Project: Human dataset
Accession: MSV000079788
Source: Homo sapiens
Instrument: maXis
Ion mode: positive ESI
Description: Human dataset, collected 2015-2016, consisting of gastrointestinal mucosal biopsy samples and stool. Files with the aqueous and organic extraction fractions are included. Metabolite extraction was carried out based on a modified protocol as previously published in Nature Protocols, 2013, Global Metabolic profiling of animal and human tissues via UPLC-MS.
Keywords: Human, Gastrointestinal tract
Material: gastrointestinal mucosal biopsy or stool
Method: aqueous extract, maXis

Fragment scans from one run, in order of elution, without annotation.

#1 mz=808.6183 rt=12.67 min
peak_mz <- c(184.0803, 146.9863, 625.5444, 749.5381, 808.6183, 626.5406, 604.5568, 310.2910, 208.0080, 750.5378, 805.6363, 627.5587, 113.1341, 341.3201, 751.5493, 185.0864, 382.3337, 476.3305, 603.5627, 147.1259, 246.0771, 625.6776)
height <- c(100, 48, 36, 33, 24, 18, 13, 9, 9, 8, 8, 7, 7, 7, 7, 7, 6, 6, 5, 5, 5, 5)

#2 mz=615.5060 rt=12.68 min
peak_mz <- c(615.5056, 557.1913, 141.1337, 540.0109, 305.2587, 318.0744, 334.1847, 177.1229, 321.2589, 173.1322, 139.1100, 316.2477, 516.5389, 111.0443, 340.2626, 572.2528, 371.0220, 504.2607, 183.9793, 346.1845, 429.4518, 119.0885)
height <- c(100, 14, 11, 9, 9, 9, 9, 8, 8, 8, 8, 8, 8, 8, 8, 8, 7, 7, 7, 7, 7, 7)

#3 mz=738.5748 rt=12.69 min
peak_mz <- c(738.5757, 184.0786, 185.0806, 735.6057, 191.0113, 403.0459, 559.5007, 447.7492, 475.2911, 352.0060, 325.2562, 204.0996, 313.2796, 519.4130, 138.0607, 205.0663, 282.2901, 705.6782, 392.7877, 105.1110, 407.3795, 504.8469)
height <- c(100, 41, 12, 7, 7, 7, 6, 6, 6, 5, 5, 5, 5, 5, 5, 5, 5, 5, 4, 4, 4, 4)

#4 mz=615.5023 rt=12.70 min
peak_mz <- c(615.4997, 498.1871, 481.2794, 555.1816, 273.1866, 309.8270, 209.0710, 321.2604, 353.2416, 117.0832, 552.2783, 586.6860, 151.0204, 318.1681, 343.2261, 477.1609, 557.1863, 595.1133, 612.9058, 133.0869, 422.2253, 141.0973)
height <- c(100, 10, 10, 9, 9, 8, 8, 8, 8, 8, 8, 8, 7, 7, 7, 7, 7, 7, 7, 7, 7, 7)

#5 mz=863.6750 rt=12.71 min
peak_mz <- c(863.6721, 146.9851, 284.0071, 605.5640, 184.0807, 603.5536, 808.5950, 341.3210, 352.2933, 491.3028, 525.7842, 135.0849, 204.0911, 425.1468, 688.9542, 399.0530, 169.0275, 208.1407, 84.0136, 478.2862, 520.5236, 604.4556)
height <- c(100, 30, 26, 25, 24, 20, 18, 17, 16, 16, 16, 15, 15, 15, 15, 15, 15, 15, 15, 15, 15, 15)

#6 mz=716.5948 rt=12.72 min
peak_mz <- c(264.2782, 252.2773, 265.2808, 518.5104, 536.5223, 698.5832, 538.5392, 537.5295, 282.2865, 506.5110, 520.5244, 519.5178, 283.2891, 247.2527, 184.0793, 272.2693, 253.2805, 264.3230, 521.5328, 283.3275, 699.5943, 536.5826)
height <- c(100, 29, 26, 22, 15, 11, 11, 10, 10, 10, 9, 8, 7, 6, 6, 5, 5, 4, 3, 3, 3, 3)

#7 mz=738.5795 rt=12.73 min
peak_mz <- c(738.5773, 184.0800, 401.4209, 156.9658, 213.2314, 173.1554, 417.9571, 146.0041, 271.2723, 447.3432, 350.7480, 441.1923, 560.9474, 228.9688, 377.8605, 240.9338, 252.2706, 483.5499, 485.3405, 476.9501, 428.2488, 125.0041)
height <- c(100, 72, 10, 10, 9, 9, 9, 9, 9, 9, 8, 8, 8, 8, 8, 8, 8, 8, 8, 8, 8, 8)

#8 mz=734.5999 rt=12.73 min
peak_mz <- c(184.0795, 185.0822, 734.6011, 282.2885, 554.5369, 495.2620, 139.9997, 227.0717, 597.2125, 497.2859, 506.3867, 264.2851, 212.9470, 213.0079, 98.9889, 158.9670, 531.0276, 170.1110, 300.3737, 313.2845, 318.1233, 504.3715)
height <- c(100, 18, 9, 9, 9, 8, 6, 6, 6, 6, 6, 6, 5, 5, 5, 5, 5, 5, 5, 5, 4, 4)

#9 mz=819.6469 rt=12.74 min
peak_mz <- c(819.6508, 184.0795, 282.2943, 621.6303, 633.6035, 264.2794, 630.5776, 639.6143, 184.1164, 515.7700, 187.0873, 337.2873, 632.5919, 144.0755, 635.5602, 168.0664, 125.0063, 638.6366, 817.6738, 294.3134, 472.7310, 738.6068)
height <- c(100, 52, 16, 15, 15, 14, 14, 12, 12, 12, 11, 11, 11, 11, 10, 10, 10, 10, 10, 10, 10, 10)

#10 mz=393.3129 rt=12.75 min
peak_mz <- c(149.0282, 150.0305, 157.0182, 393.3139, 184.0801, 275.7960, 203.0243, 121.0320, 115.9720, 50.9180, 128.9870, 141.0034, 140.0020, 174.9925, 277.0023, 128.0022, 146.9977, 147.1207, 121.1098, 171.0042, 189.0102, 153.0012)
height <- c(100, 49, 22, 17, 13, 13, 12, 12, 12, 12, 12, 11, 11, 11, 11, 11, 11, 10, 10, 10, 10, 10)

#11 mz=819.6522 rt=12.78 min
peak_mz <- c(819.6494, 184.0799, 633.6050, 204.0939, 264.2759, 638.6285, 817.6411, 634.6110, 168.0746, 185.0891, 637.4119, 485.8484, 289.1091, 326.1120, 331.2222, 126.0596, 138.0555, 632.6012, 427.1765, 531.2714, 247.1727, 326.3094)
height <- c(100, 40, 23, 23, 11, 11, 9, 9, 9, 9, 9, 8, 8, 8, 8, 8, 7, 7, 7, 7, 7, 7)

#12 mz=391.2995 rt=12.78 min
peak_mz <- c(149.0286, 121.0328, 285.1949, 234.0809, 139.1193, 184.8929, 150.9773, 167.0434, 294.7745, 253.9631, 335.1919, 345.2714, 377.2431, 389.2549, 148.9907, 224.0448, 186.0178, 221.0260, 149.9093, 196.1846, 189.0176, 216.1210)
height <- c(100, 27, 10, 10, 9, 9, 8, 8, 8, 8, 8, 8, 7, 7, 7, 7, 7, 7, 7, 7, 6, 6)

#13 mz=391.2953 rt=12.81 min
peak_mz <- c(149.0269, 121.0392, 173.0288, 151.0391, 240.2476, 265.0241, 240.1336, 347.1884, 150.0336, 345.3389, 108.0702, 158.9962, 389.3487, 286.8232, 121.1048, 301.0475, 184.0829, 303.2036, 226.9625, 126.9825, 244.9382, 167.0361)
height <- c(100, 11, 10, 9, 9, 9, 9, 8, 8, 8, 8, 8, 8, 7, 7, 7, 6, 6, 6, 6, 6, 5)

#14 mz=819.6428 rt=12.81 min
peak_mz <- c(819.6458, 184.0788, 264.2787, 204.0952, 638.6218, 639.6322, 293.2928, 738.5689, 271.0579, 344.8220, 633.5981, 634.5900, 468.4633, 168.0680, 124.0916, 382.2412, 184.8930, 608.2236, 208.0056, 385.1889, 138.0594, 398.3735)
height <- c(100, 87, 17, 15, 13, 13, 13, 12, 12, 12, 12, 12, 11, 11, 11, 11, 10, 10, 10, 9, 9, 9)

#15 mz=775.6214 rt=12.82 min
peak_mz <- c(184.0785, 775.6180, 497.2748, 264.2900, 337.2822, 186.1276, 125.0056, 96.0910, 135.1201, 340.2965, 329.1607, 337.1173, 123.1213, 152.1435, 572.9903, 632.6094, 506.7997, 611.4882, 633.6206, 719.4681, 186.0761, 495.2091)
height <- c(100, 47, 15, 9, 8, 8, 8, 8, 8, 7, 7, 7, 7, 7, 6, 6, 6, 6, 6, 6, 6, 6)

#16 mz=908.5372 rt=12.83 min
peak_mz <- c(305.9890, 908.5395, 306.9917, 307.0453, 306.0407, 341.3102, 603.5480, 104.1087, 307.9937, 102.0913, 169.0345, 247.2409, 461.3194, 284.0091, 198.9450, 268.0208, 782.4211, 171.1240, 394.1445, 435.2940, 281.9837, 202.0497)
height <- c(100, 38, 30, 19, 18, 17, 17, 13, 13, 12, 12, 12, 11, 11, 11, 11, 11, 11, 10, 10, 10, 10)

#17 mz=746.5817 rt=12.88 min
peak_mz <- c(184.0751, 605.5546, 606.5596, 341.3114, 308.3051, 604.5576, 185.0817, 603.5437, 247.2458, 123.1183, 339.2971, 268.2716, 310.3118, 265.2653, 185.8963, 248.2455, 107.0867, 95.0854, 226.9582, 310.3667, 85.9709, 266.8734)
height <- c(100, 48, 22, 14, 11, 8, 8, 8, 8, 8, 8, 7, 7, 6, 5, 5, 5, 5, 5, 5, 5, 5)

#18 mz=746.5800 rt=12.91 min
peak_mz <- c(184.0737, 605.5555, 606.5570, 124.9981, 603.5380, 185.0777, 604.5417, 109.0991, 606.6803, 339.2886, 121.1028, 267.2423, 607.5624, 46.9828, 147.1308, 608.5717, 266.2553, 156.0161, 595.2675, 440.7657, 185.1021, 235.9536)
height <- c(100, 48, 22, 9, 9, 8, 8, 6, 6, 6, 6, 5, 5, 5, 5, 5, 4, 4, 4, 4, 4, 4)

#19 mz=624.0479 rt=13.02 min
peak_mz <- c(622.0432, 540.0178, 393.9783, 478.0006, 558.0289, 455.9989, 415.9811, 476.0049, 331.9619, 624.0538, 541.0161, 559.0280)
height <- c(100, 19, 7, 6, 6, 4, 4, 3, 3, 3, 2, 2)

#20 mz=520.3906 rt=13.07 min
peak_mz <- c(363.1945, 307.1309, 251.0611, 419.2639, 364.1981, 308.1322, 262.1317, 184.0841, 420.2636, 146.9923, 97.1141, 475.3284, 451.1436, 373.2597, 153.1458, 179.0162, 252.0599, 277.0598, 318.2422, 287.9754, 255.1655, 385.1123)
height <- c(100, 66, 53, 39, 27, 23, 22, 15, 14, 11, 11, 11, 10, 9, 9, 9, 9, 9, 9, 8, 8, 8)

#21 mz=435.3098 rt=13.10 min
peak_mz <- c(169.0345, 113.0058, 176.9951, 149.0263, 374.2531, 217.0566, 155.0262, 327.3299, 123.1258, 116.9991, 219.0909, 285.1106, 261.2272, 185.0261, 313.1855, 148.9972, 371.2863, 129.0586, 211.0827, 149.1088, 160.9174, 184.8925)
height <- c(100, 65, 9, 8, 8, 8, 8, 7, 7, 7, 7, 7, 6, 6, 6, 6, 6, 6, 6, 6, 6, 6)

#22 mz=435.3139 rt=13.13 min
peak_mz <- c(169.0359, 113.0074, 170.0394, 171.0419, 139.0266, 403.2248, 367.1956, 95.0948, 155.0205, 98.9896, 184.8980, 233.0925, 214.9001, 250.2757, 95.1219, 112.9612, 113.8672, 184.0834, 181.0613, 135.1210, 409.0980, 239.9621)
height <- c(100, 87, 15, 10, 9, 9, 9, 8, 8, 8, 8, 8, 8, 8, 8, 7, 7, 7, 7, 6, 6, 6)

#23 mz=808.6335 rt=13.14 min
peak_mz <- c(184.0842, 146.9884, 808.6365, 625.5502, 603.5767, 749.5594, 626.5591, 147.0100, 208.0081, 125.0058, 623.5378, 604.5782, 459.2764, 750.5605, 338.2916, 451.2388, 804.5967, 361.3074, 751.5676, 209.0050, 603.6663, 520.3929)
height <- c(100, 39, 25, 22, 19, 19, 15, 10, 10, 8, 8, 7, 7, 7, 7, 7, 7, 6, 6, 6, 6, 6)

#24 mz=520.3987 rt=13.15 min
peak_mz <- c(363.2008, 307.1339, 251.0685, 184.0895, 420.2652, 364.2016, 419.2730, 184.9047, 160.9854, 475.3368, 177.1355, 482.1731, 205.2498, 473.4563, 297.0506, 365.2088, 421.2778, 169.0467, 104.1121, 158.9764, 270.1851, 301.2349)
height <- c(100, 80, 53, 23, 18, 18, 17, 14, 14, 12, 12, 11, 10, 10, 10, 10, 10, 10, 9, 9, 9, 9)

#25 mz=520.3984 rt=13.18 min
peak_mz <- c(363.2015, 251.0700, 307.1353, 364.2065, 419.2670, 184.0854, 420.2699, 277.0606, 234.7601, 351.2733, 158.9889, 308.1408, 481.3270, 233.1152, 135.1259, 239.1298, 199.0207, 165.1765, 210.9534, 236.9399, 476.3445, 242.2632)
height <- c(100, 59, 48, 41, 41, 30, 24, 19, 13, 13, 13, 13, 12, 12, 11, 11, 10, 10, 10, 10, 10, 10)

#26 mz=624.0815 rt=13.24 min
peak_mz <- c(622.0779, 540.0485, 478.0257, 558.0578, 456.0199, 476.0296, 414.0073, 624.0789, 394.0032, 331.9810, 351.9881, 416.0023)
height <- c(100, 14, 9, 6, 4, 4, 4, 4, 3, 2, 2, 2)

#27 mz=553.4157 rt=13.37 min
peak_mz <- c(313.1950, 553.4158, 314.1960, 263.2061, 497.3000, 252.2879, 236.2483, 264.2828, 282.2924, 312.1863, 315.1937, 551.3842, 550.6391, 184.8951, 307.2184, 133.1066, 261.8749, 177.1183, 187.0585, 357.1452, 241.1232, 365.2147)
height <- c(100, 58, 24, 12, 9, 9, 9, 9, 8, 8, 8, 6, 5, 5, 5, 5, 5, 5, 5, 4, 4, 4)

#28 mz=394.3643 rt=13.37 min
peak_mz <- c(394.3647, 134.1019, 323.2721, 322.2670, 135.1076, 106.0690, 324.2780, 282.2442, 252.1900, 249.2690, 323.3246, 136.1104, 382.8717, 147.1674, 121.1062, 82.9320, 296.2725, 376.7468, 358.0926, 364.8805, 285.3136, 295.2413)
height <- c(100, 16, 4, 3, 2, 1, 1, 1, 1, 1, 1, 1, 1, 1, 1, 1, 1, 1, 1, 1, 1, 1)

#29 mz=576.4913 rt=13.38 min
peak_mz <- c(105.0049, 345.2236, 531.4306, 123.0165, 273.1969, 291.2114, 346.2359, 111.1201, 177.0287, 106.9973, 106.0088, 532.4318, 101.0724, 159.0166, 292.2142, 127.1503, 274.2055, 295.2742, 244.9380, 364.2476, 262.2708, 255.1877)
height <- c(100, 39, 26, 14, 12, 11, 9, 9, 7, 7, 7, 7, 6, 6, 6, 6, 6, 6, 6, 6, 5, 5)

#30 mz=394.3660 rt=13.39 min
peak_mz <- c(394.3657, 134.1018, 322.2697, 323.2747, 135.1056, 324.2772, 106.0684, 281.2295, 313.1854, 347.3086, 123.1232, 378.9158, 185.0148, 252.1846, 315.1832, 134.0697, 272.1694, 226.7773, 116.9949, 174.9982, 184.9916, 245.2812)
height <- c(100, 18, 7, 4, 3, 1, 1, 1, 1, 1, 1, 1, 1, 1, 1, 1, 1, 1, 1, 1, 1, 1)

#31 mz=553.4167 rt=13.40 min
peak_mz <- c(313.1960, 553.4156, 264.2831, 300.3066, 314.1995, 298.3210, 538.5415, 313.2458, 282.2904, 315.2019, 345.8616, 309.7508, 284.8313, 162.9380, 263.2092, 550.6544, 252.2762, 95.0883, 224.9937, 371.2852, 148.0664, 393.0925)
height <- c(100, 59, 24, 21, 20, 15, 14, 11, 11, 10, 10, 10, 9, 9, 8, 8, 8, 8, 8, 8, 8, 7)

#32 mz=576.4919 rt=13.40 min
peak_mz <- c(105.0053, 345.2254, 291.2114, 531.4346, 273.2006, 177.0300, 107.0013, 345.2740, 97.1054, 169.2033, 175.0824, 123.0140, 532.4333, 255.1861, 101.0738, 274.2079, 573.4465, 165.9409, 200.9086, 409.2489, 111.1200, 359.3325)
height <- c(100, 60, 41, 39, 35, 32, 20, 19, 17, 16, 16, 15, 15, 14, 14, 14, 13, 12, 12, 11, 11, 10)

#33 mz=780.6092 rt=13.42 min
peak_mz <- c(184.0856, 146.9899, 597.5303, 780.6111, 575.5447, 721.5325, 239.2532, 599.5426, 361.3055, 722.5268, 441.2784, 464.7324, 503.0489, 161.1148, 137.1400, 598.5180, 282.3036, 148.9977, 374.2527, 555.2267, 774.0824, 155.0168)
height <- c(100, 22, 22, 9, 8, 8, 8, 6, 6, 5, 5, 5, 5, 4, 4, 4, 4, 4, 4, 4, 4, 4)

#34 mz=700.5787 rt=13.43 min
peak_mz <- c(337.2975, 339.3164, 151.1578, 497.2925, 284.8310, 420.3270, 561.5712, 97.1047, 239.0964, 184.0877, 156.1922, 699.0453, 175.1705, 97.0695, 271.9067, 123.1238, 177.1811, 245.2369, 338.3040, 643.6094, 567.8228, 264.2516)
height <- c(100, 28, 26, 19, 15, 15, 15, 15, 14, 14, 14, 14, 13, 12, 12, 12, 12, 12, 12, 12, 12, 11)

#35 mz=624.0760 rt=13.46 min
peak_mz <- c(622.0727, 540.0434, 478.0231, 558.0578, 394.0002, 476.0259, 456.0182, 414.0028, 624.0762, 541.0439, 270.9990, 416.0017)
height <- c(100, 15, 7, 5, 4, 4, 4, 3, 3, 3, 3, 2)

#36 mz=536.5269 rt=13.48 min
peak_mz <- c(262.2630, 264.2784, 265.2871, 280.2760, 282.2851, 263.2664, 257.2776, 283.2944, 252.2846, 497.2942, 250.2595, 498.3024, 123.0873, 354.9992, 405.7117, 315.9798, 520.5394, 262.3058, 97.0746, 183.0668, 325.1121, 97.9521)
height <- c(100, 60, 26, 25, 16, 13, 12, 12, 11, 11, 11, 10, 9, 9, 9, 8, 8, 8, 8, 8, 8, 7)

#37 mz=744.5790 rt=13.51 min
peak_mz <- c(603.5534, 604.5576, 605.5634, 601.5380, 121.1045, 184.0777, 135.1196, 744.5853, 337.2873, 149.1373, 263.2396, 123.1189, 175.1536, 120.9690, 501.3982, 110.1088, 159.1212, 113.0949, 265.2598, 247.2578, 446.3101, 534.8506)
height <- c(100, 40, 28, 17, 13, 11, 10, 9, 9, 8, 8, 7, 7, 6, 6, 6, 6, 6, 6, 6, 6, 6)

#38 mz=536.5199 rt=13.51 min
peak_mz <- c(264.2775, 262.2608, 252.2731, 250.2607, 280.2752, 497.2966, 263.2642, 265.2767, 282.2901, 152.1531, 283.7906, 263.7952, 284.3132, 299.2079, 534.5217, 324.1302, 340.9012, 275.1275, 284.8330, 520.5302, 295.1130, 498.2914)
height <- c(100, 94, 36, 26, 24, 19, 17, 17, 15, 13, 13, 13, 12, 12, 12, 11, 11, 11, 11, 10, 10, 10)

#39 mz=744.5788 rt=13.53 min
peak_mz <- c(603.5530, 604.5565, 605.5602, 184.0778, 306.2902, 119.0917, 123.1180, 602.5459, 601.5348, 263.2521, 137.1357, 341.3111, 113.1351, 109.1031, 107.0891, 310.3334, 147.1220, 207.9192, 121.1000, 125.1009, 163.1560, 175.1530)
height <- c(100, 45, 31, 22, 14, 9, 9, 9, 7, 6, 6, 6, 5, 5, 5, 5, 5, 5, 5, 5, 5, 5)

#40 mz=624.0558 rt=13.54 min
peak_mz <- c(622.0508, 540.0245, 478.0049, 393.9807, 558.0317, 476.0084, 455.9984, 413.9889, 415.9860, 541.0256, 624.0513, 331.9651)
height <- c(100, 14, 5, 4, 4, 3, 3, 3, 3, 3, 2, 2)

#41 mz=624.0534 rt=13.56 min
peak_mz <- c(622.0515, 540.0245, 478.0052, 558.0353, 476.0110, 393.9828, 456.0024, 353.9684, 624.0549, 413.9890, 415.9893)
height <- c(100, 14, 7, 4, 3, 3, 3, 2, 2, 2, 2)

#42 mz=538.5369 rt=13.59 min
peak_mz <- c(264.2768, 265.2797, 282.2868, 252.2771, 283.2898, 253.2778, 256.2733, 520.5242, 497.2945, 266.2881, 502.5145, 149.1352, 262.2570)
height <- c(100, 21, 15, 12, 6, 5, 4, 4, 4, 3, 2, 2, 2)

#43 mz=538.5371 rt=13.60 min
peak_mz <- c(264.2767, 265.2805, 282.2878, 252.2764, 520.5274, 253.2781, 283.2893, 266.2844)
height <- c(100, 21, 21, 14, 5, 4, 3, 3)

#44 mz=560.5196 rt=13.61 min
peak_mz <- c(560.5153, 184.8939, 558.4700, 557.4557, 133.1026, 245.1590, 109.1079, 252.0890, 264.2704, 322.9721, 207.2264, 540.5256, 104.1084, 283.2841, 337.2960, 392.3574, 391.1180, 149.0987, 175.1585, 242.8563, 495.2626, 357.0619)
height <- c(100, 19, 17, 15, 14, 12, 11, 11, 11, 11, 10, 10, 10, 10, 10, 9, 9, 9, 9, 8, 8, 8)

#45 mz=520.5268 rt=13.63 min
peak_mz <- c(264.2775, 363.1828, 282.2858, 307.1229, 265.2805, 252.2762, 419.2484, 251.0523, 250.2595, 283.2820, 124.9411, 364.1881, 348.8460, 257.9651, 118.0075, 323.3368, 403.9875, 163.1620, 148.9847, 205.8495, 308.1422, 350.2062)
height <- c(100, 53, 35, 33, 31, 22, 19, 13, 10, 7, 6, 5, 5, 4, 4, 4, 4, 4, 4, 4, 4, 4)

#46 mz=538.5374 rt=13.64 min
peak_mz <- c(264.2778, 265.2798, 282.2878, 252.2765, 283.2924, 253.2785, 256.2698, 266.2853, 521.5314)
height <- c(100, 23, 19, 14, 4, 3, 3, 3, 2)

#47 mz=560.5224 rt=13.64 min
peak_mz <- c(560.5213, 262.2451, 343.3432, 184.9000, 425.4083, 485.9015, 540.4334, 431.3618, 439.2085, 262.2869, 357.2950, 522.6199, 257.2759, 519.2579, 162.9126, 169.0279, 477.2337, 158.9660, 290.9417, 316.9949, 393.3072, 521.5253)
height <- c(100, 12, 12, 11, 11, 11, 9, 9, 9, 8, 8, 8, 7, 7, 7, 7, 7, 7, 7, 7, 7, 7)

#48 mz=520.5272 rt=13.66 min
peak_mz <- c(264.2768, 363.1839, 251.0567, 252.2772, 307.1215, 250.2618, 265.2832, 282.2889, 283.2960, 253.2797, 264.3256, 364.1869, 308.1196, 419.2417, 475.3129, 269.0750, 420.2492, 385.1947, 156.9923, 211.1655, 251.2630, 109.1020)
height <- c(100, 48, 31, 22, 21, 19, 15, 14, 13, 13, 12, 12, 10, 8, 7, 7, 7, 6, 6, 6, 6, 5)

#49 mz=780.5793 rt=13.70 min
peak_mz <- c(184.0793, 597.4999, 780.5804, 721.5035, 146.9877, 575.5242, 598.5019, 465.2416, 397.1323, 283.1702, 625.2395, 723.5106, 387.3022, 392.3062, 104.1084, 599.4647, 111.1208, 777.6792, 96.0967, 440.8387, 385.2940, 197.1447)
height <- c(100, 41, 39, 25, 20, 18, 16, 14, 13, 13, 12, 12, 11, 11, 11, 11, 10, 10, 10, 10, 10, 9)

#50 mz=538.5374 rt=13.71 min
peak_mz <- c(264.2775, 265.2799, 282.2881, 252.2767, 283.2903, 266.2844, 520.5267)
height <- c(100, 21, 17, 10, 5, 3, 3)

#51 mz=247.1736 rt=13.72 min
peak_mz <- c(124.0908, 148.0896, 107.0624, 165.1157, 147.0909, 137.0835, 204.1815, 166.1278, 108.0682, 125.0894, 126.0032, 106.0708, 189.1145, 120.9539, 188.1180, 222.1013, 118.0766, 163.1233, 171.0862, 171.0602, 187.1024, 190.1054)
height <- c(100, 24, 14, 12, 9, 9, 9, 9, 9, 9, 9, 8, 8, 8, 7, 7, 7, 7, 7, 7, 6, 6)

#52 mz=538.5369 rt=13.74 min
peak_mz <- c(264.2773, 265.2798, 282.2878, 252.2769, 520.5231, 256.2706, 283.2918, 253.2802, 266.2851)
height <- c(100, 20, 18, 12, 4, 3, 3, 3, 2)

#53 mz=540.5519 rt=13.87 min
peak_mz <- c(264.2766, 265.2793, 252.2754, 282.2873, 284.3017, 522.5385, 266.2905, 256.2711, 523.5414, 285.3076, 283.2933, 253.2800, 257.2713, 521.5227, 504.5351, 256.3117, 502.5127, 520.5305, 184.8952)
height <- c(100, 23, 16, 16, 14, 13, 10, 8, 5, 4, 3, 3, 3, 3, 2, 2, 2, 2, 2)

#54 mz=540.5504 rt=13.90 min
peak_mz <- c(264.2762, 265.2812, 284.3016, 522.5411, 266.2931, 256.2726, 252.2734, 282.2871, 523.5417, 283.2932, 285.3075, 253.2774, 520.5274, 109.1031, 254.2911, 239.2525, 267.2956, 257.2711, 286.3083, 302.3145, 68.9239, 521.5236)
height <- c(100, 25, 21, 20, 18, 15, 14, 14, 13, 9, 7, 6, 5, 4, 4, 3, 3, 3, 3, 3, 3, 3)

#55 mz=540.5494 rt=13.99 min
peak_mz <- c(264.2765, 282.2848, 265.2771, 256.2701, 266.2888, 522.5402, 284.3030, 252.2740, 523.5377, 540.5563, 123.1186, 283.2912, 111.1183, 466.2480, 522.6041, 177.1185, 158.9679, 286.0952, 345.2388, 149.1394, 277.2014, 213.9787)
height <- c(100, 14, 14, 13, 12, 10, 9, 8, 7, 7, 7, 6, 6, 5, 5, 5, 5, 5, 5, 5, 5, 5)

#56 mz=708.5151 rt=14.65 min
peak_mz <- c(495.2687, 663.4534, 551.3304, 607.3931, 439.2051, 552.3331, 608.4003, 664.4581, 609.4123, 553.3412, 657.4532, 269.1130, 440.2179, 464.3545, 115.1262, 551.3959, 496.2717, 495.3311, 224.9630, 383.1398, 664.5674, 507.2553)
height <- c(100, 81, 73, 63, 43, 34, 32, 30, 13, 12, 12, 11, 11, 10, 10, 10, 10, 10, 9, 9, 9, 9)

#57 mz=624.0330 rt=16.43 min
peak_mz <- c(622.0296, 540.0046, 477.9886, 475.9894, 393.9700, 558.0154, 624.0327, 455.9856, 331.9546, 415.9725)
height <- c(100, 14, 7, 5, 5, 4, 3, 3, 3, 2)

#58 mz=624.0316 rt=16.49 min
peak_mz <- c(622.0294, 540.0051, 477.9873, 558.0153, 475.9940, 455.9878, 393.9699, 624.0311, 415.9714, 413.9754, 541.0052)
height <- c(100, 13, 6, 4, 4, 4, 3, 3, 3, 3, 2)

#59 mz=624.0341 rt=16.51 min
peak_mz <- c(622.0292, 540.0046, 477.9884, 393.9694, 558.0138, 475.9941, 455.9853, 624.0333, 331.9512, 413.9759, 415.9709, 541.0061)
height <- c(100, 15, 7, 4, 4, 3, 3, 3, 2, 2, 2, 2)

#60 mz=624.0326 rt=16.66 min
peak_mz <- c(622.0291, 540.0038, 477.9870, 393.9687, 475.9922, 558.0170, 455.9846, 624.0342, 415.9710, 413.9741, 331.9522)
height <- c(100, 13, 5, 4, 4, 4, 3, 3, 3, 3, 2)

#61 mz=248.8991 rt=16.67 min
peak_mz <- c(115.9578, 124.0846, 148.0816, 113.9644, 174.8994, 146.8831, 167.9144, 231.0573, 113.9063, 156.8855, 182.9210, 180.8380, 247.2430, 247.2024, 116.9582, 85.9362, 229.1545, 154.9755, 121.0260, 93.9733, 190.1176, 194.9861)
height <- c(100, 34, 16, 16, 16, 14, 13, 12, 11, 11, 11, 11, 10, 10, 10, 10, 10, 10, 9, 9, 9, 9)

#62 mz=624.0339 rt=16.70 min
peak_mz <- c(622.0287, 540.0054, 393.9683, 477.9879, 558.0150, 475.9919, 455.9865, 413.9763, 415.9711, 541.0061, 331.9526, 624.0341)
height <- c(100, 14, 6, 5, 5, 5, 3, 3, 2, 2, 2, 2)
